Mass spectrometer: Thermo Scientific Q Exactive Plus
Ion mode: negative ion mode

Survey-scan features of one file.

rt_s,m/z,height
2,88.9881,6.8e5
6,117.0193,1.8e5
7,91.0037,1.5e5
8,117.0194,1.7e5
15,91.0037,1.5e5
15,146.9661,2.3e5
24,88.9882,6.3e5
24,87.0088,1.6e5
25,117.0194,1.8e5
28,88.9881,7.2e5
30,88.9882,6.1e5
32,116.9286,2.6e5
33,96.9696,2.2e5
36,146.9661,3.8e5
37,191.9466,1.9e5
38,175.9688,4.8e5
39,615.9016,7.7e5
39,586.9059,5.8e5
39,588.9043,5.1e5
39,729.8817,3.9e5
39,738.3699,3.0e5
39,681.3798,2.6e5
39,262.9304,2.0e5
39,614.9003,9.7e5
39,746.8581,9.3e5
39,474.9228,8.9e5
39,473.9263,8.7e5
39,616.8994,8.4e5
39,390.9340,7.8e5
39,744.8587,7.4e5
39,358.9448,4.8e5
39,860.8891,4.6e5
39,587.9068,4.4e5
39,730.8811,4.2e5
39,859.8900,3.3e5
39,728.8807,3.2e5
39,868.3779,3.2e5
39,802.8721,2.8e5
39,688.3694,2.5e5
39,748.8794,2.4e5
39,86.9938,2.3e5
39,858.8898,2.2e5
39,925.8708,2.2e5
39,359.9461,2.0e5
39,974.8567,2.0e5
39,360.9425,1.9e5
39,718.8623,1.8e5
39,156.9632,1.7e5
39,716.8614,1.3e5
39,311.9704,1.1e5
39,162.9806,1.0e5
40,488.9028,1.1e6
40,631.8791,1.0e6
40,632.8773,9.1e5
40,602.8834,8.9e5
40,520.8924,8.2e5
40,745.8596,7.7e5
40,876.8678,6.4e5
40,604.8816,6.4e5
40,875.8685,6.3e5
40,603.8847,6.2e5
40,115.9895,5.9e5
40,704.8461,5.5e5
40,696.8575,5.2e5
40,131.9846,5.1e5
40,1006.8139,5.0e5
40,874.8672,4.5e5
40,990.8362,4.3e5
40,762.3591,4.2e5
40,827.3396,3.9e5
40,712.8346,3.8e5
40,753.3704,3.3e5
40,703.8455,3.2e5
40,696.3571,3.1e5
40,761.3591,2.9e5
40,640.3672,2.8e5
40,102.9888,2.4e5
40,933.3613,2.3e5
40,745.3593,2.2e5
40,809.8612,2.2e5
40,752.8690,2.0e5
40,990.3361,1.6e5
40,574.8883,1.4e5
40,734.8396,1.4e5
40,294.9273,1.4e5
40,680.8803,1.3e5
40,622.8570,1.3e5
40,292.9383,1.0e5
40,870.3763,1.0e5
41,504.8806,8.9e5
41,406.9098,8.5e5
41,292.9300,8.0e5
41,178.9493,7.3e5
41,892.8448,6.6e5
41,792.8145,6.5e5
41,678.8106,5.8e5
41,634.8381,5.7e5
41,536.8684,5.5e5
41,890.8459,5.4e5
41,769.8481,5.3e5
